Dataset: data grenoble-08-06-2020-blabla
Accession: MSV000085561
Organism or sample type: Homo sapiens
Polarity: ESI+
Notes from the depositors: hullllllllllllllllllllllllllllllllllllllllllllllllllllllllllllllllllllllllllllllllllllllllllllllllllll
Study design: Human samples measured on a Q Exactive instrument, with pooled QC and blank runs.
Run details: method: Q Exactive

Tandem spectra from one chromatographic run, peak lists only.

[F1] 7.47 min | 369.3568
    369.357 999
    147.119 224
    81.072 212
    95.087 203
    109.103 172
    161.135 161
    135.119 135
    67.056 89
    105.072 88
    93.072 87

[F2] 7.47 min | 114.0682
    114.068 999
    72.939 144
    86.073 106
    68.051 73
    90.949 56
    91.003 39
    104.084 25
    86.062 15
    108.960 13
    96.083 13

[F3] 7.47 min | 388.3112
    85.030 999
    388.311 829
    60.082 116
    144.104 39
    145.052 37
    103.041 25
    69.072 25

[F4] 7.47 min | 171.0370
    148.021 999
    97.009 827
    89.073 730
    72.046 651
    120.026 446
    130.010 410
    148.979 279
    83.087 199
    78.999 164
    55.056 138

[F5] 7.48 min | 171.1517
    171.152 999
    148.021 958
    97.009 870
    89.073 659
    72.046 546
    148.979 475
    120.025 450
    130.010 386
    78.999 160
    130.968 158

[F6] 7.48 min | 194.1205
    194.120 999
    135.046 629
    58.067 209
    107.051 93
    170.975 61
    141.972 49
    111.970 47
    129.981 31
    149.062 24
    70.943 21

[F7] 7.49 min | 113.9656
    72.939 999
    86.073 762
    68.051 510
    90.949 455
    113.966 227
    91.003 194
    104.084 191
    72.046 114
    86.062 111
    69.071 106

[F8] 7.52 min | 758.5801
    184.076 999
    758.579 597
    86.098 383
    125.002 230
    60.082 88
    71.075 37
    98.986 30
    104.109 21

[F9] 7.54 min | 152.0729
    152.073 999
    110.062 840
    88.006 820
    97.011 636
    111.022 512
    115.966 168
    133.977 106
    100.016 96
    79.001 64
    138.982 57

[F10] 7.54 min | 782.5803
    184.076 999
    782.579 755
    86.098 433
    125.002 249
    60.082 92
    71.075 49
    146.984 43
    98.986 28
    104.109 28

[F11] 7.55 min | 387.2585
    387.258 999
    369.247 258
    351.237 130
    227.147 105
    125.098 75
    123.082 65
    245.157 61
    199.151 61
    121.067 60
    107.088 59

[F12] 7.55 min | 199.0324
    125.004 999
    158.005 428
    106.994 397
    176.016 338
    97.009 198
    74.098 190
    128.953 105
    148.021 101
    146.963 89
    78.999 83

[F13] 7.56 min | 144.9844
    121.968 999
    99.046 499
    62.931 261
    144.984 174
    127.041 148
    71.051 131
    103.958 41
    85.030 38
    81.035 36
    93.038 36

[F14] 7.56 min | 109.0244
    86.008 999
    87.006 455
    95.014 140
    98.015 111
    77.003 93
    96.011 75
    109.024 57
    67.056 52
    74.999 44
    78.000 35

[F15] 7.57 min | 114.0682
    114.068 999
    72.939 146
    86.073 110
    68.051 72
    90.950 56
    91.003 34
    104.084 28
    108.960 19
    86.062 17
    72.046 16

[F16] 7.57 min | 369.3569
    369.357 999
    147.119 220
    95.087 201
    81.072 191
    109.103 164
    161.135 163
    135.119 113
    119.087 100
    105.072 99
    67.056 89

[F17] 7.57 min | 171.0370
    148.021 999
    97.009 833
    89.073 648
    72.046 574
    120.026 455
    130.010 397
    148.979 266
    83.087 184
    78.999 157
    55.056 126

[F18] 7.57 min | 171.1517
    148.021 999
    171.152 982
    97.009 900
    89.073 659
    72.046 558
    148.979 498
    120.026 433
    130.010 376
    78.999 179
    83.087 170

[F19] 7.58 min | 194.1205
    194.120 999
    135.046 681
    58.067 199
    107.051 79
    111.970 56
    170.975 53
    141.972 48
    129.981 34
    70.943 26
    149.062 20

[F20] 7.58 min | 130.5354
    97.009 999
    84.083 634
    84.046 425
    120.026 397
    85.009 194
    108.025 100
    78.999 97
    67.937 56
    56.051 51
    86.062 46

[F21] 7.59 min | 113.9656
    72.939 999
    86.073 747
    90.949 510
    68.051 456
    91.003 261
    113.965 229
    104.084 173
    108.960 123
    86.062 112
    72.046 103

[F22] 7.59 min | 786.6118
    184.076 999
    786.609 547
    86.098 385
    125.002 225
    60.082 86
    71.075 34
    104.109 28
    98.986 22
    185.079 20

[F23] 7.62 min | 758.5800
    184.076 999
    758.580 637
    86.098 371
    125.002 214
    60.082 73
    71.075 33
    98.986 27
    104.109 21

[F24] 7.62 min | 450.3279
    432.317 999
    414.306 986
    76.041 290
    450.327 201
    339.273 171
    201.167 140
    81.072 117
    321.263 114
    107.088 112
    95.087 105

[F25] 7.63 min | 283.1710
    98.986 999
    153.033 932
    55.056 465
    208.886 188
    259.898 180
    171.044 172
    231.903 170
    209.097 141
    236.882 124
    57.071 107

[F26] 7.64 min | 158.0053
    125.005 999
    97.009 408
    106.994 250
    148.021 148
    78.999 105
    130.010 57
    120.025 50
    112.114 36
    55.936 29
    112.078 29

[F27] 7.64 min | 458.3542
    458.354 999
    85.030 770
    60.082 130
    315.256 46
    81.072 43
    95.087 40
    144.104 37
    69.072 29
    57.035 27
    251.241 23

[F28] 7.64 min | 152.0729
    152.073 999
    88.006 985
    110.062 924
    97.011 796
    111.022 739
    115.966 184
    133.977 151
    100.016 118
    79.001 91
    106.017 75

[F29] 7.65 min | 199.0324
    125.004 999
    158.005 421
    106.994 390
    176.016 388
    97.009 234
    74.098 197
    148.021 104
    128.953 98
    78.999 89
    146.963 85

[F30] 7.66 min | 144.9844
    121.968 999
    99.046 480
    62.931 267
    144.984 179
    127.041 122
    71.051 117
    103.957 56
    93.038 48
    81.035 43
    57.035 29

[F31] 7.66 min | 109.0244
    86.008 999
    87.006 407
    95.014 133
    98.015 116
    77.003 103
    109.024 62
    96.011 52
    67.056 50
    74.999 45
    78.000 35

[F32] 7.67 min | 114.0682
    114.068 999
    72.939 183
    86.073 120
    68.051 64
    90.950 63
    91.003 40
    72.046 25
    104.084 22
    108.960 19
    100.008 18

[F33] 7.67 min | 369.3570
    369.357 999
    147.119 249
    81.072 188
    95.087 180
    161.135 165
    109.103 155
    85.030 135
    135.119 127
    67.056 101
    107.087 92

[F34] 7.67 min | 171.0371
    148.021 999
    97.009 871
    89.073 688
    72.046 558
    120.026 454
    130.010 380
    148.979 276
    83.087 191
    78.999 157
    171.037 121

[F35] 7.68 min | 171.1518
    148.021 999
    171.152 991
    97.009 929
    89.073 719
    72.046 639
    148.979 516
    120.026 482
    130.010 417
    83.087 212
    78.999 181

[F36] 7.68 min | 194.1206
    194.120 999
    135.046 632
    58.067 201
    107.051 73
    141.973 56
    111.970 51
    170.975 38
    129.981 37
    70.943 21
    82.935 21

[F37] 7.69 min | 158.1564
    125.004 999
    158.156 922
    97.009 420
    102.093 298
    106.994 262
    57.072 126
    148.021 122
    78.999 109
    55.936 92
    146.963 55

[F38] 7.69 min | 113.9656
    72.939 999
    86.073 501
    90.950 377
    68.051 317
    91.003 263
    113.966 232
    104.084 120
    72.046 111
    100.008 100
    108.960 100

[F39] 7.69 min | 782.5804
    184.076 999
    782.579 681
    86.098 403
    125.002 246
    60.082 80
    71.075 43
    146.984 35
    104.109 30
    98.986 30

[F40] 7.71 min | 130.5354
    97.009 999
    84.083 573
    84.046 458
    120.026 347
    85.009 192
    78.999 115
    108.025 106
    56.051 64
    67.937 64
    86.062 53

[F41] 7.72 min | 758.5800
    184.076 999
    758.579 615
    86.098 383
    125.002 225
    60.082 84
    71.075 39
    104.109 26
    98.986 26

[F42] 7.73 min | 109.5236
    87.006 999
    96.011 132
    78.000 78
    86.008 63

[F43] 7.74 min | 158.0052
    125.004 999
    97.009 438
    106.994 258
    148.021 138
    78.999 114
    102.093 64
    130.010 51
    120.025 50
    112.114 47
    55.936 34

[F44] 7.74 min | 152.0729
    88.006 999
    152.073 967
    110.062 860
    97.011 843
    111.022 826
    115.966 190
    100.016 129
    133.977 128
    79.001 105
    87.006 84

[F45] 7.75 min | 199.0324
    125.005 999
    158.005 431
    106.994 410
    176.016 402
    97.009 238
    74.098 202
    148.021 109
    128.953 108
    78.999 101
    146.964 88

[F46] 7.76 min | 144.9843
    121.968 999
    99.046 388
    62.931 272
    144.984 185
    127.041 104
    71.051 94
    103.957 50
    81.035 37
    93.038 31
    122.021 26

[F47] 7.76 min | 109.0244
    86.008 999
    87.006 379
    95.014 126
    98.015 97
    77.003 86
    96.011 55
    109.024 55
    78.000 46
    74.999 40
    67.056 32

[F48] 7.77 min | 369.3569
    369.356 999
    147.119 218
    95.087 192
    161.135 190
    81.072 173
    109.103 165
    135.119 135
    107.087 88
    83.087 81
    119.087 81

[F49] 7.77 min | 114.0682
    114.068 999
    72.939 207
    86.073 109
    90.950 77
    68.051 73
    91.003 44
    108.960 20
    72.046 19
    104.084 18
    86.062 17

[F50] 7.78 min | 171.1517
    171.152 999
    148.021 930
    97.009 819
    89.073 654
    72.046 555
    148.979 466
    120.026 450
    130.010 366
    83.087 174
    130.968 173

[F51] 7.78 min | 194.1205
    194.120 999
    135.046 596
    58.067 198
    111.970 81
    107.051 76
    170.975 58
    141.972 49
    129.981 46
    70.944 32
    149.062 24

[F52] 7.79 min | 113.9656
    72.939 999
    86.073 603
    68.051 387
    90.949 315
    113.966 192
    91.003 183
    104.084 111
    86.062 109
    100.008 70
    72.046 62

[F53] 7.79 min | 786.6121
    184.076 999
    786.609 538
    86.098 411
    125.002 255
    60.082 92
    98.986 37
    71.075 35
    104.109 31
    185.080 21

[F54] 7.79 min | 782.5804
    184.076 999
    782.579 770
    86.098 430
    125.002 258
    60.082 79
    71.075 49
    146.984 36
    98.986 34
    104.108 26

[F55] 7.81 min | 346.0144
    73.030 999
    302.024 622
    112.101 606
    346.014 557
    70.067 241
    97.078 93
    71.931 84
    72.939 76
    57.071 66
    99.093 64

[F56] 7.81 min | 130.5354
    97.010 999
    84.083 642
    84.046 459
    120.025 310
    85.009 251
    108.025 139
    78.999 120
    67.937 72
    125.963 59
    56.051 46

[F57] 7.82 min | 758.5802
    184.076 999
    758.579 643
    86.098 378
    125.002 246
    60.082 84
    71.075 41
    98.986 32
    104.109 24

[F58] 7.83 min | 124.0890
    124.089 999
    96.046 257
    112.041 248
    83.062 46
    80.051 33
    96.083 31
    96.071 26
    52.059 26
    72.986 23
    56.051 22

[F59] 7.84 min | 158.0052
    125.004 999
    97.009 437
    106.994 255
    148.021 159
    78.999 121
    130.010 61
    112.114 56
    120.025 55
    55.936 34
    112.077 27

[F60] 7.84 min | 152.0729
    88.006 999
    152.073 948
    97.011 877
    111.022 859
    110.062 822
    115.966 191
    133.977 137
    100.016 105
    79.001 96
    138.982 74
